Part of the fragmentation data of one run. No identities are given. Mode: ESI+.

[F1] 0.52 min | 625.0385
393.9711 -> I=2; 455.9882 -> I=2; 475.9940 -> I=2; 477.9882 -> I=4; 540.0071 -> I=12; 558.0167 -> I=3; 622.0289 -> I=100; 623.0309 -> I=17

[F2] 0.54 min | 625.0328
393.9689 -> I=3; 455.9875 -> I=2; 475.9931 -> I=2; 477.9894 -> I=5; 540.0057 -> I=11; 558.0157 -> I=4; 622.0287 -> I=100; 623.0311 -> I=18

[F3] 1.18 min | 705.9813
582.0408 -> I=5; 602.0161 -> I=11; 644.0125 -> I=100; 645.0142 -> I=16; 705.9806 -> I=21

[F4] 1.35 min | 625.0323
393.9715 -> I=3; 455.9885 -> I=2; 475.9941 -> I=3; 477.9896 -> I=5; 540.0066 -> I=11; 558.0161 -> I=4; 622.0287 -> I=100; 623.0311 -> I=17

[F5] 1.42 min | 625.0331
393.9719 -> I=3; 455.9861 -> I=2; 475.9933 -> I=2; 477.9892 -> I=5; 540.0053 -> I=12; 558.0178 -> I=4; 622.0286 -> I=100; 623.0306 -> I=18

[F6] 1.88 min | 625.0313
393.9714 -> I=2; 455.9892 -> I=2; 475.9964 -> I=2; 477.9888 -> I=5; 540.0067 -> I=12; 558.0172 -> I=4; 622.0291 -> I=100; 623.0314 -> I=19

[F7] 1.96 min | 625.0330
331.9530 -> I=2; 393.9723 -> I=3; 455.9881 -> I=3; 475.9938 -> I=2; 477.9900 -> I=5; 540.0066 -> I=13; 558.0186 -> I=4; 622.0289 -> I=100; 623.0325 -> I=18

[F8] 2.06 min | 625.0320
393.9716 -> I=2; 455.9874 -> I=2; 475.9931 -> I=3; 477.9893 -> I=5; 540.0057 -> I=12; 558.0168 -> I=4; 622.0284 -> I=100; 623.0317 -> I=17

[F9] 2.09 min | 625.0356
393.9715 -> I=2; 455.9880 -> I=2; 475.9926 -> I=2; 477.9880 -> I=4; 540.0056 -> I=12; 558.0156 -> I=4; 622.0289 -> I=100; 623.0323 -> I=16

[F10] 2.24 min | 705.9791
582.0285 -> I=5; 602.0212 -> I=9; 644.0135 -> I=100; 645.0126 -> I=11; 685.9795 -> I=5; 705.9803 -> I=28

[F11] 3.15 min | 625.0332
393.9724 -> I=2; 455.9879 -> I=2; 475.9950 -> I=2; 477.9904 -> I=4; 540.0080 -> I=12; 558.0174 -> I=4; 622.0286 -> I=100; 623.0308 -> I=17

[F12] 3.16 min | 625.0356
393.9704 -> I=2; 475.9951 -> I=3; 477.9885 -> I=4; 540.0058 -> I=12; 558.0165 -> I=3; 622.0286 -> I=100; 623.0310 -> I=18

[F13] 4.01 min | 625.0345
393.9710 -> I=2; 475.9910 -> I=3; 477.9899 -> I=4; 540.0066 -> I=11; 558.0168 -> I=4; 622.0291 -> I=100; 623.0319 -> I=16

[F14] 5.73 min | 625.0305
393.9705 -> I=3; 455.9889 -> I=2; 475.9929 -> I=2; 477.9889 -> I=5; 540.0060 -> I=12; 558.0163 -> I=4; 622.0289 -> I=100; 623.0323 -> I=18

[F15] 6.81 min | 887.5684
132.9856 -> I=6; 283.0196 -> I=100; 284.0237 -> I=9; 341.3040 -> I=29; 603.5503 -> I=15; 625.5283 -> I=7; 627.5380 -> I=51; 628.5369 -> I=23; 629.5479 -> I=20; 885.5416 -> I=25; 887.5604 -> I=5

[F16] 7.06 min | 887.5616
203.1767 -> I=4; 271.2431 -> I=4; 283.0193 -> I=100; 284.0209 -> I=7; 341.3052 -> I=28; 342.3095 -> I=5; 443.2570 -> I=6; 603.5345 -> I=8; 604.5359 -> I=7; 625.5085 -> I=6; 627.5338 -> I=42; 628.5385 -> I=21; 629.5453 -> I=13; 885.5459 -> I=21

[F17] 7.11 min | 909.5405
146.9823 -> I=5; 283.0177 -> I=100; 286.9915 -> I=24; 304.9992 -> I=6; 506.3638 -> I=7; 627.5325 -> I=11; 628.5438 -> I=5; 629.5469 -> I=6; 649.5182 -> I=13; 650.5103 -> I=8; 654.5629 -> I=5; 907.5319 -> I=16; 909.5468 -> I=22

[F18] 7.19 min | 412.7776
86.0966 -> I=18; 124.9994 -> I=16; 136.9305 -> I=8; 163.0157 -> I=19; 319.1942 -> I=66; 320.1935 -> I=10; 323.2271 -> I=10; 337.2036 -> I=100; 338.2070 -> I=16; 339.2202 -> I=9; 340.2211 -> I=6; 341.2395 -> I=7; 355.2173 -> I=6; 359.2450 -> I=7

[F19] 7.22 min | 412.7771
86.0966 -> I=12; 125.0002 -> I=17; 163.0168 -> I=23; 184.0717 -> I=8; 319.1946 -> I=93; 320.1985 -> I=17; 321.2007 -> I=7; 323.2233 -> I=8; 337.2056 -> I=100; 338.2083 -> I=21; 339.2241 -> I=10; 341.2365 -> I=11; 355.2177 -> I=9; 359.2474 -> I=11

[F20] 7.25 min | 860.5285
146.9828 -> I=5; 151.1483 -> I=4; 283.0176 -> I=16; 502.3285 -> I=6; 506.3537 -> I=5; 576.2522 -> I=9; 577.2504 -> I=5; 603.5349 -> I=100; 604.5405 -> I=29; 605.5344 -> I=7; 675.5486 -> I=5; 799.5239 -> I=4; 858.5967 -> I=6; 860.5255 -> I=14

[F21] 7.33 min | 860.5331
146.9820 -> I=7; 184.0731 -> I=6; 283.0192 -> I=21; 502.3334 -> I=5; 576.2486 -> I=7; 578.2470 -> I=5; 603.5352 -> I=100; 604.5389 -> I=36; 605.5353 -> I=9; 675.5414 -> I=6; 799.5286 -> I=5; 808.5850 -> I=5; 858.6019 -> I=5; 860.5276 -> I=5

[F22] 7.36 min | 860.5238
146.9809 -> I=4; 263.2357 -> I=4; 267.2696 -> I=5; 283.0188 -> I=16; 502.3368 -> I=5; 506.3642 -> I=5; 576.2529 -> I=8; 603.5345 -> I=100; 604.5383 -> I=25; 605.5453 -> I=7; 675.5270 -> I=4; 799.5283 -> I=4; 858.5882 -> I=5; 860.5323 -> I=10

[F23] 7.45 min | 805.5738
86.0959 -> I=17; 146.9821 -> I=100; 184.0732 -> I=43; 207.9973 -> I=8; 465.2322 -> I=7; 502.3336 -> I=9; 506.3573 -> I=5; 603.5360 -> I=40; 604.5392 -> I=8; 625.5163 -> I=87; 626.5208 -> I=29; 749.5067 -> I=87; 750.5127 -> I=26; 751.5148 -> I=7

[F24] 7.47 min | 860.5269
283.0182 -> I=16; 341.3036 -> I=4; 502.3250 -> I=12; 506.3612 -> I=12; 576.2587 -> I=5; 577.2581 -> I=6; 577.5168 -> I=4; 603.5348 -> I=100; 604.5380 -> I=31; 605.5403 -> I=7; 675.5345 -> I=6; 800.5289 -> I=5; 808.5905 -> I=4; 860.5283 -> I=8

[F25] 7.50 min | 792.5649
124.9993 -> I=3; 146.9817 -> I=2; 184.0728 -> I=100; 185.0761 -> I=33; 186.0783 -> I=15; 504.3348 -> I=3; 603.5354 -> I=4; 604.5385 -> I=15; 605.5433 -> I=4; 625.5121 -> I=2; 788.6100 -> I=3; 789.6154 -> I=5; 790.5284 -> I=4; 792.5625 -> I=3

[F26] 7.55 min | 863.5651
146.9824 -> I=5; 263.2394 -> I=5; 341.3025 -> I=4; 502.3320 -> I=11; 506.3599 -> I=7; 576.2495 -> I=6; 603.5361 -> I=100; 604.5377 -> I=45; 605.5431 -> I=8; 625.5212 -> I=7; 749.5145 -> I=5; 808.5803 -> I=14; 809.5779 -> I=7; 860.5206 -> I=7

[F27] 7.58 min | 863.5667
95.0852 -> I=5; 146.9813 -> I=7; 267.2695 -> I=5; 502.3323 -> I=6; 503.3326 -> I=3; 576.2551 -> I=5; 603.5347 -> I=100; 604.5391 -> I=46; 605.5406 -> I=8; 625.5248 -> I=6; 749.5099 -> I=8; 808.5790 -> I=16; 809.5765 -> I=8; 860.5328 -> I=9

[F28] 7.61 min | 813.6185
146.9821 -> I=11; 184.0734 -> I=100; 185.0756 -> I=6; 502.3342 -> I=3; 604.5339 -> I=4; 605.5377 -> I=3; 626.5184 -> I=5; 627.5239 -> I=7; 629.5535 -> I=6; 750.5114 -> I=3; 751.5249 -> I=6; 809.5885 -> I=5; 810.5908 -> I=12; 811.6122 -> I=5

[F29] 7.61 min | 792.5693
86.0974 -> I=5; 124.9991 -> I=4; 146.9821 -> I=3; 184.0735 -> I=100; 185.0766 -> I=24; 186.0782 -> I=23; 506.3629 -> I=2; 603.5350 -> I=5; 604.5322 -> I=7; 605.5413 -> I=6; 723.4972 -> I=2; 788.6094 -> I=6; 789.6110 -> I=8; 790.5303 -> I=6

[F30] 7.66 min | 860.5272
95.0849 -> I=6; 146.9814 -> I=5; 184.0735 -> I=5; 267.2657 -> I=5; 283.0195 -> I=12; 502.3315 -> I=10; 506.3600 -> I=6; 603.5352 -> I=100; 604.5370 -> I=35; 605.5422 -> I=7; 675.5317 -> I=7; 808.5739 -> I=7; 858.6033 -> I=6; 860.5252 -> I=8

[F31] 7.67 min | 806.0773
86.0964 -> I=9; 146.9817 -> I=100; 184.0731 -> I=51; 465.2402 -> I=7; 502.3343 -> I=8; 506.3661 -> I=6; 603.5353 -> I=38; 604.5344 -> I=14; 625.5177 -> I=98; 626.5201 -> I=29; 627.5228 -> I=8; 749.5096 -> I=90; 750.5159 -> I=28; 751.5101 -> I=4

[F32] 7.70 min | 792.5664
86.0983 -> I=3; 125.0001 -> I=3; 146.9827 -> I=4; 184.0732 -> I=100; 185.0760 -> I=29; 186.0783 -> I=13; 502.3370 -> I=4; 603.5366 -> I=6; 604.5404 -> I=9; 605.5361 -> I=3; 723.4932 -> I=3; 788.6086 -> I=6; 789.6130 -> I=7; 790.5323 -> I=8

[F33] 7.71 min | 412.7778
86.0973 -> I=15; 125.0004 -> I=9; 136.9317 -> I=6; 163.0157 -> I=23; 181.0253 -> I=5; 319.1948 -> I=98; 320.1984 -> I=15; 321.2081 -> I=8; 323.2244 -> I=6; 337.2057 -> I=100; 338.2087 -> I=23; 339.2199 -> I=7; 341.2385 -> I=13; 355.2162 -> I=9

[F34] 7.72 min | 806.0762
86.0967 -> I=10; 146.9819 -> I=100; 184.0737 -> I=53; 465.2397 -> I=5; 502.3297 -> I=9; 506.3682 -> I=5; 603.5331 -> I=43; 604.5349 -> I=16; 625.5170 -> I=88; 626.5203 -> I=34; 627.5238 -> I=7; 749.5122 -> I=85; 750.5077 -> I=25; 751.5186 -> I=5

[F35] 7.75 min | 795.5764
146.9822 -> I=24; 184.0744 -> I=100; 502.3307 -> I=16; 577.5275 -> I=10; 600.5030 -> I=8; 603.5416 -> I=15; 625.5223 -> I=15; 626.5302 -> I=8; 723.4855 -> I=8; 749.5099 -> I=11; 750.5131 -> I=14; 782.5652 -> I=20; 786.6030 -> I=9; 793.5607 -> I=8

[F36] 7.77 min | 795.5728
146.9811 -> I=25; 184.0734 -> I=100; 185.0774 -> I=8; 478.3284 -> I=8; 502.3303 -> I=12; 504.3452 -> I=11; 506.3634 -> I=10; 603.5318 -> I=11; 625.5198 -> I=16; 653.5530 -> I=10; 749.5140 -> I=16; 782.5674 -> I=15; 786.6079 -> I=10; 793.0634 -> I=9

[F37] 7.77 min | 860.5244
184.0742 -> I=5; 283.0192 -> I=14; 502.3288 -> I=11; 506.3614 -> I=8; 576.2502 -> I=7; 603.5352 -> I=100; 604.5389 -> I=30; 605.5434 -> I=7; 675.5273 -> I=6; 799.5314 -> I=5; 800.5206 -> I=4; 808.5917 -> I=6; 858.5947 -> I=5; 860.5273 -> I=7

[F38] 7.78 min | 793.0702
86.0980 -> I=6; 146.9825 -> I=10; 184.0736 -> I=100; 185.0757 -> I=37; 186.0776 -> I=25; 506.3606 -> I=5; 603.5444 -> I=5; 604.5405 -> I=15; 605.5448 -> I=5; 625.5211 -> I=5; 749.5100 -> I=6; 789.6027 -> I=8; 790.5364 -> I=14; 791.5273 -> I=5

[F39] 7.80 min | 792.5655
86.0958 -> I=3; 146.9815 -> I=6; 184.0733 -> I=100; 185.0768 -> I=27; 186.0776 -> I=22; 504.3424 -> I=3; 577.5211 -> I=3; 603.5369 -> I=4; 604.5389 -> I=8; 605.5467 -> I=2; 749.5097 -> I=3; 788.6110 -> I=5; 789.6166 -> I=7; 790.5329 -> I=6

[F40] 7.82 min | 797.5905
146.9815 -> I=43; 184.0732 -> I=100; 185.0760 -> I=9; 506.3627 -> I=11; 599.5016 -> I=10; 625.5141 -> I=17; 626.5157 -> I=10; 723.4901 -> I=11; 749.5114 -> I=18; 750.5042 -> I=11; 782.5659 -> I=17; 783.5599 -> I=12; 786.5987 -> I=15; 787.6140 -> I=9

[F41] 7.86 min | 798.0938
86.0963 -> I=9; 146.9815 -> I=48; 184.0732 -> I=100; 502.3329 -> I=15; 506.3667 -> I=10; 507.3649 -> I=11; 599.4968 -> I=13; 603.5357 -> I=14; 625.5222 -> I=20; 749.5161 -> I=17; 750.5135 -> I=9; 782.5718 -> I=21; 783.5717 -> I=11; 786.6120 -> I=14

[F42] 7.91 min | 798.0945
146.9816 -> I=30; 184.0730 -> I=100; 502.3255 -> I=7; 577.5193 -> I=6; 599.4958 -> I=8; 603.5355 -> I=10; 604.5342 -> I=6; 625.5150 -> I=14; 626.5133 -> I=7; 723.4819 -> I=7; 749.5174 -> I=16; 750.5139 -> I=5; 782.5627 -> I=13; 786.6044 -> I=11

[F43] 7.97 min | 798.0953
86.0946 -> I=6; 146.9822 -> I=22; 184.0744 -> I=100; 185.0753 -> I=6; 504.3415 -> I=6; 506.3591 -> I=6; 603.5366 -> I=8; 625.5164 -> I=16; 626.5123 -> I=9; 749.5117 -> I=13; 750.5139 -> I=9; 782.5657 -> I=14; 786.6058 -> I=11; 787.6030 -> I=6

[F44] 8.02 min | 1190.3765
146.9819 -> I=13; 184.0746 -> I=67; 625.5160 -> I=20; 723.5065 -> I=8; 724.4882 -> I=9; 749.5204 -> I=22; 750.5131 -> I=15; 782.5731 -> I=40; 783.5775 -> I=22; 786.5972 -> I=23; 787.6028 -> I=12; 808.5841 -> I=100; 809.5851 -> I=53; 810.5818 -> I=9

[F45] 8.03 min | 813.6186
86.0967 -> I=2; 146.9812 -> I=12; 184.0731 -> I=100; 185.0755 -> I=8; 207.9988 -> I=2; 605.5421 -> I=2; 626.5180 -> I=3; 627.5316 -> I=4; 629.5500 -> I=4; 750.5173 -> I=3; 751.5150 -> I=5; 809.5907 -> I=3; 810.5911 -> I=11; 811.6048 -> I=3

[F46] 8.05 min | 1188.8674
86.0954 -> I=10; 146.9811 -> I=18; 184.0729 -> I=77; 625.5101 -> I=18; 723.4951 -> I=16; 749.5091 -> I=23; 750.5127 -> I=11; 782.5677 -> I=38; 783.5688 -> I=26; 786.6022 -> I=24; 808.5828 -> I=100; 809.5903 -> I=47; 810.5886 -> I=14; 1185.8518 -> I=13

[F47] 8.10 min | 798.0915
146.9804 -> I=20; 184.0735 -> I=100; 185.0784 -> I=9; 502.3216 -> I=9; 504.3413 -> I=8; 599.5037 -> I=8; 603.5378 -> I=8; 625.5154 -> I=19; 626.5223 -> I=7; 749.5015 -> I=20; 750.5162 -> I=14; 782.5644 -> I=14; 786.5926 -> I=11; 787.6061 -> I=7

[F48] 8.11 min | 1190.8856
146.9816 -> I=22; 184.0748 -> I=62; 185.0759 -> I=11; 625.5203 -> I=15; 723.4969 -> I=10; 749.5055 -> I=32; 750.5120 -> I=14; 782.5644 -> I=26; 783.5707 -> I=20; 786.6002 -> I=23; 787.6093 -> I=11; 808.5826 -> I=100; 809.5903 -> I=49; 810.5887 -> I=9

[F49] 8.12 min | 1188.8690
86.0971 -> I=12; 146.9808 -> I=34; 184.0732 -> I=68; 603.5283 -> I=7; 625.5185 -> I=26; 749.5117 -> I=45; 750.5167 -> I=15; 782.5695 -> I=33; 783.5624 -> I=21; 786.6065 -> I=26; 787.5942 -> I=11; 808.5803 -> I=100; 809.5873 -> I=55; 810.5856 -> I=12

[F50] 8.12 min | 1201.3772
146.9824 -> I=8; 184.0740 -> I=11; 603.5345 -> I=9; 625.5237 -> I=15; 723.4935 -> I=9; 749.5138 -> I=23; 782.5658 -> I=24; 783.5737 -> I=16; 806.0648 -> I=11; 808.5843 -> I=100; 809.5873 -> I=45; 810.5844 -> I=9; 858.6057 -> I=11; 1198.8894 -> I=9

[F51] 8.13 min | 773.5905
109.1013 -> I=3; 146.9807 -> I=4; 164.0055 -> I=5; 184.0734 -> I=100; 185.0794 -> I=3; 504.3499 -> I=5; 591.5358 -> I=8; 605.5535 -> I=4; 629.5476 -> I=5; 631.5651 -> I=55; 632.5701 -> I=24; 633.5884 -> I=4; 723.4868 -> I=5; 769.5768 -> I=4

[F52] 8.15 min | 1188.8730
146.9814 -> I=10; 184.0736 -> I=56; 599.5013 -> I=9; 603.5370 -> I=10; 625.5142 -> I=20; 723.5031 -> I=7; 749.5124 -> I=20; 750.5154 -> I=10; 782.5660 -> I=36; 783.5632 -> I=18; 786.5994 -> I=20; 808.5835 -> I=100; 809.5897 -> I=42; 810.5920 -> I=8

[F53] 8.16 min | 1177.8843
146.9836 -> I=19; 184.0735 -> I=100; 599.5029 -> I=13; 625.5157 -> I=17; 723.4902 -> I=9; 749.5075 -> I=18; 760.5845 -> I=13; 782.5690 -> I=42; 783.5697 -> I=23; 786.6028 -> I=20; 787.6121 -> I=10; 808.5840 -> I=79; 809.5878 -> I=37; 810.5963 -> I=12

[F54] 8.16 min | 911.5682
146.9858 -> I=6; 184.0743 -> I=11; 283.0187 -> I=100; 286.9946 -> I=10; 627.5323 -> I=7; 649.5167 -> I=7; 653.5482 -> I=17; 654.5463 -> I=8; 782.5623 -> I=9; 783.5597 -> I=11; 808.5720 -> I=6; 908.5290 -> I=13; 909.5441 -> I=16; 911.5734 -> I=20

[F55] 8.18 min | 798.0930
146.9813 -> I=36; 184.0737 -> I=100; 185.0783 -> I=6; 502.3304 -> I=8; 577.5219 -> I=6; 599.4955 -> I=8; 603.5364 -> I=8; 625.5161 -> I=20; 626.5200 -> I=6; 724.4905 -> I=6; 749.5058 -> I=19; 750.5131 -> I=8; 782.5674 -> I=10; 786.5989 -> I=8

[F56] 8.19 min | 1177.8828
146.9832 -> I=10; 184.0738 -> I=100; 185.0771 -> I=7; 603.5329 -> I=8; 723.4971 -> I=14; 749.5119 -> I=22; 760.5839 -> I=9; 782.5706 -> I=46; 783.5676 -> I=21; 786.6038 -> I=28; 787.6042 -> I=13; 808.5826 -> I=89; 809.5878 -> I=49; 810.5880 -> I=14

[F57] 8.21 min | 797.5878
146.9820 -> I=31; 184.0736 -> I=100; 185.0769 -> I=11; 502.3307 -> I=10; 603.5394 -> I=8; 625.5161 -> I=20; 626.5195 -> I=11; 723.4960 -> I=9; 749.5065 -> I=16; 750.5153 -> I=11; 782.5671 -> I=15; 783.5668 -> I=9; 786.6005 -> I=11; 787.6053 -> I=6

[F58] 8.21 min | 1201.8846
146.9816 -> I=8; 184.0728 -> I=17; 625.5184 -> I=14; 626.5209 -> I=9; 723.4879 -> I=8; 749.5104 -> I=33; 750.5142 -> I=11; 782.5714 -> I=36; 783.5750 -> I=9; 786.5985 -> I=9; 808.5872 -> I=100; 809.5835 -> I=58; 810.5986 -> I=14; 1198.8656 -> I=6

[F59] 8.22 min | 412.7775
86.0962 -> I=18; 124.9984 -> I=14; 163.0151 -> I=29; 166.0641 -> I=6; 180.9537 -> I=5; 319.1941 -> I=95; 320.1974 -> I=25; 323.2274 -> I=8; 337.2043 -> I=100; 338.2068 -> I=25; 339.2147 -> I=6; 341.2387 -> I=7; 355.2185 -> I=10; 359.2487 -> I=6

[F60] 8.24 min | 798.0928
146.9825 -> I=34; 184.0730 -> I=100; 185.0765 -> I=7; 478.3350 -> I=6; 502.3297 -> I=7; 504.3416 -> I=8; 577.5173 -> I=7; 603.5348 -> I=8; 625.5131 -> I=18; 723.4960 -> I=6; 749.5129 -> I=13; 750.5198 -> I=5; 782.5693 -> I=16; 786.5996 -> I=14

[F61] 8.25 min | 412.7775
86.0985 -> I=9; 125.0002 -> I=16; 136.9320 -> I=7; 163.0145 -> I=21; 184.0741 -> I=8; 319.1941 -> I=93; 320.1974 -> I=18; 321.2097 -> I=8; 337.2054 -> I=100; 338.2096 -> I=22; 339.2233 -> I=7; 341.2344 -> I=8; 355.2156 -> I=11; 359.2464 -> I=7

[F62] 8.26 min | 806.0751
86.0972 -> I=11; 146.9819 -> I=100; 184.0735 -> I=42; 185.0780 -> I=4; 465.2420 -> I=5; 502.3266 -> I=6; 603.5357 -> I=35; 604.5392 -> I=13; 625.5172 -> I=84; 626.5199 -> I=29; 627.5276 -> I=5; 749.5103 -> I=80; 750.5141 -> I=30; 751.5167 -> I=5

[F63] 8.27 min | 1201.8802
146.9818 -> I=14; 184.0735 -> I=31; 603.5338 -> I=11; 625.5135 -> I=9; 626.5244 -> I=8; 749.5123 -> I=27; 750.5109 -> I=13; 751.5140 -> I=6; 782.5700 -> I=20; 783.5656 -> I=12; 784.5772 -> I=7; 808.5826 -> I=100; 809.5827 -> I=45; 810.5906 -> I=15

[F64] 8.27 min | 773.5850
81.0699 -> I=3; 111.1156 -> I=4; 124.1199 -> I=3; 125.0009 -> I=4; 146.9793 -> I=4; 184.0734 -> I=100; 185.0770 -> I=4; 591.5317 -> I=8; 629.5547 -> I=6; 630.5638 -> I=3; 631.5660 -> I=60; 632.5701 -> I=24; 633.5700 -> I=6; 723.5042 -> I=5

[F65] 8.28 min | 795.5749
146.9813 -> I=32; 184.0733 -> I=100; 502.3272 -> I=8; 504.3438 -> I=9; 506.3588 -> I=8; 599.5029 -> I=8; 603.5359 -> I=11; 625.5213 -> I=17; 723.4916 -> I=6; 749.5151 -> I=12; 750.5072 -> I=8; 782.5657 -> I=14; 783.5823 -> I=7; 786.5996 -> I=14

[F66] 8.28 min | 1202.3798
86.0966 -> I=11; 146.9810 -> I=11; 184.0728 -> I=30; 603.5363 -> I=11; 625.5130 -> I=12; 626.5165 -> I=9; 749.5094 -> I=30; 750.5229 -> I=13; 782.5624 -> I=25; 783.5662 -> I=16; 786.6097 -> I=10; 808.5814 -> I=100; 809.5855 -> I=45; 810.5841 -> I=12

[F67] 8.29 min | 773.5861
86.0960 -> I=7; 95.0865 -> I=6; 146.9810 -> I=6; 184.0735 -> I=100; 291.2660 -> I=5; 339.2932 -> I=5; 577.5134 -> I=3; 591.5354 -> I=4; 605.5506 -> I=5; 606.5633 -> I=4; 629.5472 -> I=4; 630.5384 -> I=3; 631.5659 -> I=64; 632.5681 -> I=22

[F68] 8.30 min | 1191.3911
146.9828 -> I=31; 184.0738 -> I=86; 599.5042 -> I=10; 625.5190 -> I=13; 626.5189 -> I=12; 749.5126 -> I=42; 750.5100 -> I=15; 782.5673 -> I=45; 783.5672 -> I=25; 786.6063 -> I=19; 787.5951 -> I=14; 808.5818 -> I=100; 809.5836 -> I=58; 810.5882 -> I=16

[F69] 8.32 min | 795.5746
146.9814 -> I=30; 184.0733 -> I=100; 185.0758 -> I=10; 502.3307 -> I=11; 504.3476 -> I=8; 599.5013 -> I=9; 603.5377 -> I=8; 625.5173 -> I=16; 626.5283 -> I=9; 749.5063 -> I=21; 750.5070 -> I=8; 782.5634 -> I=15; 786.5969 -> I=12; 787.5986 -> I=8

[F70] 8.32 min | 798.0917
146.9814 -> I=27; 184.0739 -> I=100; 185.0764 -> I=7; 502.3333 -> I=7; 504.3436 -> I=7; 599.4976 -> I=9; 603.5362 -> I=7; 625.5145 -> I=17; 724.5035 -> I=5; 749.5103 -> I=19; 750.5068 -> I=6; 782.5701 -> I=16; 783.5765 -> I=10; 786.5986 -> I=11

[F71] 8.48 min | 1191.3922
86.0975 -> I=9; 146.9809 -> I=28; 184.0736 -> I=97; 625.5198 -> I=20; 723.4884 -> I=10; 749.5077 -> I=33; 750.5169 -> I=11; 782.5687 -> I=37; 783.5758 -> I=15; 786.6014 -> I=34; 787.6069 -> I=15; 808.5827 -> I=100; 809.5890 -> I=57; 810.5919 -> I=13

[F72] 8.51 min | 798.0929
146.9820 -> I=37; 184.0732 -> I=100; 185.0763 -> I=14; 502.3334 -> I=9; 504.3424 -> I=11; 599.4983 -> I=9; 603.5328 -> I=8; 625.5214 -> I=15; 626.5222 -> I=8; 749.5079 -> I=16; 750.5136 -> I=8; 782.5665 -> I=17; 783.5709 -> I=8; 786.6035 -> I=10

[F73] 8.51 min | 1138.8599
146.9813 -> I=17; 184.0751 -> I=6; 625.5197 -> I=15; 626.5225 -> I=6; 627.5293 -> I=6; 723.4886 -> I=5; 749.5099 -> I=24; 750.5119 -> I=9; 751.5145 -> I=6; 782.5735 -> I=10; 783.5634 -> I=4; 808.5806 -> I=100; 809.5887 -> I=47; 810.5929 -> I=11

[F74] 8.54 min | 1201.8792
146.9820 -> I=17; 184.0730 -> I=23; 603.5317 -> I=8; 625.5169 -> I=13; 626.5223 -> I=11; 723.4971 -> I=6; 749.5128 -> I=21; 750.5148 -> I=16; 782.5660 -> I=14; 783.5683 -> I=9; 786.6000 -> I=8; 808.5840 -> I=100; 809.5851 -> I=52; 810.5884 -> I=17

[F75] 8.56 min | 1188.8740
146.9813 -> I=22; 184.0730 -> I=73; 625.5167 -> I=19; 723.4932 -> I=12; 749.5079 -> I=29; 750.5177 -> I=12; 782.5670 -> I=31; 783.5701 -> I=15; 784.5656 -> I=7; 786.6024 -> I=27; 787.6082 -> I=16; 808.5828 -> I=100; 809.5867 -> I=50; 810.5817 -> I=12

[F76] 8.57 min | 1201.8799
146.9818 -> I=18; 184.0733 -> I=22; 603.5321 -> I=6; 625.5175 -> I=18; 626.5216 -> I=7; 723.4925 -> I=8; 749.5124 -> I=28; 750.5156 -> I=10; 782.5657 -> I=20; 783.5594 -> I=7; 808.5829 -> I=100; 809.5869 -> I=49; 810.5913 -> I=13; 858.5986 -> I=6

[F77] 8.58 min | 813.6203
146.9818 -> I=11; 184.0734 -> I=100; 185.0764 -> I=6; 604.5353 -> I=2; 605.5416 -> I=3; 626.5220 -> I=5; 627.5208 -> I=5; 629.5435 -> I=2; 750.5135 -> I=4; 751.5164 -> I=5; 809.5811 -> I=3; 810.5909 -> I=13; 811.5983 -> I=5; 813.6174 -> I=3

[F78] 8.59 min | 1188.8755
146.9818 -> I=17; 184.0740 -> I=81; 599.5045 -> I=7; 625.5134 -> I=21; 723.4977 -> I=8; 749.5101 -> I=25; 750.5142 -> I=10; 782.5668 -> I=38; 783.5714 -> I=16; 786.5993 -> I=20; 787.5995 -> I=11; 808.5828 -> I=100; 809.5854 -> I=39; 810.5888 -> I=12

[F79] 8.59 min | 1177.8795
146.9809 -> I=18; 184.0739 -> I=100; 599.5002 -> I=9; 625.5142 -> I=10; 723.5010 -> I=11; 749.5064 -> I=18; 760.5847 -> I=9; 782.5644 -> I=39; 783.5718 -> I=18; 786.6010 -> I=26; 787.6088 -> I=10; 808.5817 -> I=60; 809.5858 -> I=31; 810.5883 -> I=9

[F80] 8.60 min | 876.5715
146.9817 -> I=32; 184.0742 -> I=10; 275.9704 -> I=7; 502.3254 -> I=21; 504.3466 -> I=7; 592.2264 -> I=7; 603.5356 -> I=25; 604.5431 -> I=9; 625.5149 -> I=35; 749.5096 -> I=43; 750.5130 -> I=11; 808.5813 -> I=100; 809.5881 -> I=57; 810.5875 -> I=19

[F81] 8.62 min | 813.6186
86.0966 -> I=3; 146.9819 -> I=11; 184.0735 -> I=100; 185.0760 -> I=7; 604.5398 -> I=2; 626.5208 -> I=5; 627.5251 -> I=6; 750.5173 -> I=4; 751.5195 -> I=7; 752.5189 -> I=2; 809.5895 -> I=4; 810.5905 -> I=14; 811.5980 -> I=6; 813.6172 -> I=3

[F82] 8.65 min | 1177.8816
146.9821 -> I=18; 184.0733 -> I=100; 185.0783 -> I=7; 625.5145 -> I=13; 723.4959 -> I=14; 749.5083 -> I=17; 750.5098 -> I=7; 760.5869 -> I=11; 782.5679 -> I=42; 783.5727 -> I=20; 786.6021 -> I=29; 787.6043 -> I=13; 808.5834 -> I=63; 809.5869 -> I=26

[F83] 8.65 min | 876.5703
146.9810 -> I=38; 184.0724 -> I=24; 502.3306 -> I=19; 503.3304 -> I=4; 506.3622 -> I=8; 603.5454 -> I=10; 625.5217 -> I=19; 626.5139 -> I=15; 749.5094 -> I=46; 750.5121 -> I=25; 751.5215 -> I=7; 808.5808 -> I=100; 809.5872 -> I=58; 810.5896 -> I=13

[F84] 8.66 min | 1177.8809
146.9827 -> I=12; 184.0731 -> I=100; 603.5338 -> I=6; 625.5212 -> I=10; 626.5226 -> I=7; 723.4936 -> I=10; 749.5139 -> I=15; 760.5878 -> I=10; 782.5688 -> I=39; 783.5715 -> I=15; 786.6025 -> I=21; 787.6054 -> I=10; 808.5840 -> I=57; 809.5876 -> I=23

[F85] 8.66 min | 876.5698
146.9824 -> I=35; 502.3325 -> I=18; 503.3345 -> I=5; 506.3654 -> I=12; 592.2250 -> I=5; 603.5359 -> I=12; 625.5123 -> I=27; 626.5215 -> I=12; 749.5208 -> I=18; 750.5140 -> I=15; 751.5181 -> I=8; 808.5844 -> I=100; 809.5843 -> I=38; 810.5884 -> I=14

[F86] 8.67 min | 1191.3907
146.9815 -> I=21; 184.0737 -> I=73; 603.5422 -> I=7; 625.5146 -> I=19; 626.5222 -> I=8; 749.5114 -> I=25; 750.5107 -> I=11; 782.5638 -> I=37; 783.5714 -> I=16; 786.5961 -> I=28; 787.6023 -> I=12; 808.5823 -> I=100; 809.5889 -> I=53; 810.5911 -> I=16

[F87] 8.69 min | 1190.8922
146.9827 -> I=26; 184.0732 -> I=87; 625.5151 -> I=16; 626.5153 -> I=10; 723.4886 -> I=11; 749.5103 -> I=28; 750.5187 -> I=15; 782.5665 -> I=37; 783.5737 -> I=18; 786.6057 -> I=29; 787.6051 -> I=11; 808.5848 -> I=100; 809.5886 -> I=55; 810.5872 -> I=17

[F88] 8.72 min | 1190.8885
146.9811 -> I=24; 184.0736 -> I=84; 599.4998 -> I=7; 625.5159 -> I=16; 626.5185 -> I=9; 749.5112 -> I=29; 750.5152 -> I=11; 782.5695 -> I=30; 783.5649 -> I=15; 786.5998 -> I=27; 787.6058 -> I=14; 808.5849 -> I=100; 809.5869 -> I=49; 810.5892 -> I=13

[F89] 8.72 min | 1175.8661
146.9823 -> I=15; 184.0738 -> I=100; 599.4994 -> I=9; 625.5168 -> I=8; 723.4975 -> I=10; 749.5084 -> I=15; 750.5068 -> I=7; 760.5817 -> I=13; 782.5660 -> I=49; 783.5757 -> I=18; 786.6021 -> I=26; 787.6041 -> I=14; 808.5867 -> I=53; 809.5847 -> I=38

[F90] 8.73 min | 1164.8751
146.9836 -> I=8; 184.0733 -> I=100; 185.0760 -> I=6; 599.5002 -> I=6; 723.5043 -> I=8; 749.5132 -> I=12; 750.5095 -> I=5; 760.5836 -> I=12; 782.5696 -> I=24; 783.5741 -> I=14; 786.6008 -> I=16; 787.6081 -> I=7; 808.5858 -> I=41; 809.5856 -> I=17

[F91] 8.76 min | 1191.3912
146.9819 -> I=25; 184.0731 -> I=83; 625.5172 -> I=18; 626.5206 -> I=8; 723.4991 -> I=10; 749.5136 -> I=22; 750.5107 -> I=15; 782.5654 -> I=29; 783.5725 -> I=15; 786.6014 -> I=25; 787.6072 -> I=15; 808.5820 -> I=100; 809.5865 -> I=47; 810.5867 -> I=12

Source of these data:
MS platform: maXis
Sample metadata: blank or medium control
Study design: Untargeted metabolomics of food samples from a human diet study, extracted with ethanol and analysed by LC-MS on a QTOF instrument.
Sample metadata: method: C18 RP-UPLC, Bruker maXis Impact QTOF; material: food; extract: ethanol
Data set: ONR - Human Diet - QTOF
